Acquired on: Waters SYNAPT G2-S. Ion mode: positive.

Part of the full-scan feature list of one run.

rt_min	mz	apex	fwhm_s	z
14.89	171.149	2.8e2	2	-
14.89	229.048	1.7e2	2	-
14.90	256.966	1.7e2	2	-
14.90	129.103	1.7e2	2	-
14.90	240.233	1.5e2	1	-
14.90	447.270	1.3e2	3	-
14.90	279.093	2.2e2	2	-
14.91	170.131	1.6e2	1	-
14.91	175.625	1.3e2	2	-
14.91	171.150	2.8e2	1	-
14.91	240.230	1.9e2	2	-
14.92	325.211	1.8e2	1	-
14.92	139.123	2.2e2	2	-
14.92	59.061	1.6e2	2	-
14.93	194.118	2.4e2	3	-
14.93	446.268	2.9e2	5	-
14.93	492.276	2.6e2	3	-
14.93	513.307	1.6e2	3	-
14.94	171.149	2.3e2	5	-
14.94	279.092	2.2e2	1	-
14.94	153.138	1.3e2	3	-
14.98	155.974	1.6e2	3	-
14.98	240.233	1.4e2	3	-
14.99	513.309	1.6e2	1	-
14.99	157.974	2.2e2	5	-
14.99	194.117	1.7e2	2	-
15.00	124.024	1.4e2	2	-
15.00	150.112	1.8e2	1	-
15.01	170.129	2.6e2	2	-
15.01	256.964	2.2e2	5	-
15.02	331.213	2.5e2	3	-
15.02	279.093	1.9e2	5	-
15.02	129.103	2.8e2	2	-
15.02	301.283	1.6e2	4	-
15.03	446.264	2.6e2	1	-
15.04	171.112	2.3e2	2	-
15.04	125.107	2.3e2	1	-
15.04	171.149	3.0e2	2	-
15.04	139.123	2.7e2	2	-
15.05	477.266	1.4e2	2	-
15.05	59.061	2.1e2	1	-
15.05	274.178	1.3e2	2	-
15.06	205.162	2.0e2	2	-
15.06	240.231	1.5e2	2	-
15.07	175.624	1.5e2	2	-
15.08	325.213	1.4e2	2	-
15.09	171.113	2.0e2	2	-
15.09	155.974	2.0e2	2	-
15.10	279.092	2.3e2	3	-
15.10	256.965	1.7e2	2	-
15.11	175.626	1.3e2	3	-
15.11	448.254	2.7e2	3	-
15.11	534.254	1.4e2	3	-
15.11	149.023	1.4e2	2	-
15.12	240.233	1.9e2	4	-
15.12	331.211	2.8e2	2	-
15.12	279.095	2.1e2	1	-
15.12	205.162	1.4e2	2	-
15.13	157.974	2.1e2	1	-
15.14	301.284	1.8e2	2	-
15.15	447.269	1.8e2	2	-
15.15	513.310	1.3e2	4	-
15.15	142.035	1.7e2	1	-
15.16	155.974	2.1e2	3	-
15.19	159.969	1.4e2	3	-
15.19	175.625	1.3e2	4	-
15.19	325.210	1.8e2	4	-
15.21	421.238	1.3e2	1	-
15.21	240.232	1.7e2	1	-
15.21	139.123	2.8e2	2	-
15.23	331.211	2.3e2	1	-
15.24	301.284	2.6e2	1	-
15.25	448.251	2.3e2	1	-
15.26	199.180	1.8e2	2	-
15.26	279.093	2.7e2	2	-
15.28	171.113	2.3e2	1	-
15.28	448.254	1.4e2	3	-
15.28	205.162	2.3e2	1	-
15.29	111.092	2.9e2	4	-
15.29	514.294	1.8e2	1	-
15.29	157.973	1.6e2	3	-
15.30	291.132	1.8e2	3	-
15.30	333.145	1.7e2	2	-
15.30	325.211	1.5e2	3	-
15.31	175.624	1.4e2	3	-
15.31	492.280	2.0e2	2	-
15.32	279.091	2.8e2	1	-
15.32	124.024	1.6e2	1	-
15.32	491.268	1.7e2	1	-
15.33	157.974	2.2e2	6	-
15.35	301.286	1.7e2	2	-
15.35	448.253	1.5e2	5	-
15.35	331.214	2.5e2	2	-
15.37	240.233	2.3e2	1	-
15.37	139.123	2.3e2	3	-
15.37	199.180	1.5e2	3	-
15.38	492.280	2.0e2	2	-
15.39	104.991	1.4e2	3	-
15.42	150.112	2.0e2	1	-
15.42	492.275	1.7e2	1	-
15.42	491.271	2.3e2	1	-
15.42	194.117	1.6e2	5	-
15.43	205.161	1.4e2	4	-
15.43	139.124	2.4e2	1	-
15.45	446.267	2.4e2	3	-
15.45	240.231	2.4e2	2	-
15.45	331.214	2.4e2	3	-
15.45	59.061	2.2e2	3	-
15.45	333.150	1.3e2	2	-
15.48	274.179	1.4e2	2	-
15.48	139.122	2.3e2	2	-
15.48	124.025	1.6e2	2	-
15.48	492.280	1.6e2	2	-
15.49	301.284	1.9e2	2	-
15.49	279.092	1.5e2	5	-
15.50	230.247	1.6e2	2	-
15.51	194.117	1.8e2	1	-
15.52	157.974	2.4e2	1	-
15.52	331.214	2.3e2	2	-
15.52	125.108	1.4e2	3	-
15.52	129.102	2.8e2	1	-
15.52	347.164	1.4e2	1	-
15.52	171.149	2.4e2	5	-
15.53	256.966	1.8e2	3	-
15.54	199.181	1.6e2	3	-
15.54	365.210	1.4e2	1	-
15.55	477.261	1.5e2	1	-
15.57	143.018	1.4e2	2	-
15.57	448.257	1.7e2	5	-
15.57	159.969	1.8e2	2	-
15.57	125.108	1.6e2	2	-
15.58	150.111	1.3e2	2	-
15.59	149.022	1.7e2	3	-
15.60	171.112	1.5e2	3	-
15.64	301.284	2.3e2	5	-
15.64	155.974	2.0e2	1	-
15.64	448.250	1.8e2	1	-
15.65	492.280	2.2e2	5	-
15.65	142.036	1.6e2	1	-
15.65	170.129	2.8e2	4	-
15.66	256.964	1.6e2	1	-
15.66	279.094	1.6e2	5	-
15.66	171.150	2.0e2	2	-
15.66	149.023	1.3e2	1	-
15.66	342.721	1.4e2	4	-
15.67	291.139	2.8e2	2	-
15.67	139.123	2.6e2	1	-
15.67	171.148	2.3e2	2	-
15.68	325.212	1.7e2	3	-
15.68	149.023	1.9e2	2	-
15.68	343.296	1.7e2	2	-
15.70	279.093	2.7e2	1	-
15.71	171.113	2.2e2	2	-
15.71	331.212	2.2e2	4	-
15.72	301.284	1.6e2	3	-
15.73	59.060	1.7e2	5	-
15.74	159.969	1.6e2	2	-
15.75	448.256	1.7e2	3	-
15.75	155.974	2.0e2	2	-
15.76	256.964	2.2e2	4	-
15.76	170.129	2.6e2	2	-
15.76	448.248	1.6e2	2	-
15.76	449.249	1.4e2	2	-
15.76	171.113	1.7e2	1	-
15.77	492.280	1.3e2	5	-
15.78	279.093	2.8e2	1	-
15.78	301.282	1.8e2	1	-
15.78	124.024	1.4e2	2	-
15.78	194.117	1.6e2	2	-
15.79	344.277	2.2e2	6	-
15.80	301.284	1.9e2	6	-
15.80	199.180	1.6e2	5	-
15.82	388.180	1.4e2	3	-
15.83	421.235	1.4e2	3	-
15.86	446.270	2.5e2	2	-
15.86	256.964	2.0e2	6	-
15.86	477.261	1.7e2	6	-
15.86	150.111	1.4e2	3	-
15.87	240.232	2.2e2	2	-
15.87	205.163	1.7e2	2	-
15.88	155.975	1.7e2	1	-
15.89	171.112	2.1e2	2	-
15.89	514.292	1.4e2	4	-
15.90	187.126	1.5e2	2	-
15.91	331.213	2.6e2	2	-
15.91	229.051	1.6e2	3	-
15.91	124.024	1.8e2	1	-
15.92	492.281	2.8e2	2	-
15.92	448.253	2.4e2	1	-
15.92	129.102	2.5e2	3	-
15.93	150.113	1.7e2	4	-
15.93	492.275	1.3e2	1	-
15.94	444.252	1.3e2	1	-
15.95	558.321	1.4e2	2	-
15.96	279.093	2.7e2	2	-
15.97	492.282	1.6e2	3	-
15.97	301.285	2.0e2	2	-
15.98	256.963	2.1e2	1	-
15.98	503.278	1.8e2	1	-
15.99	240.230	1.6e2	3	-
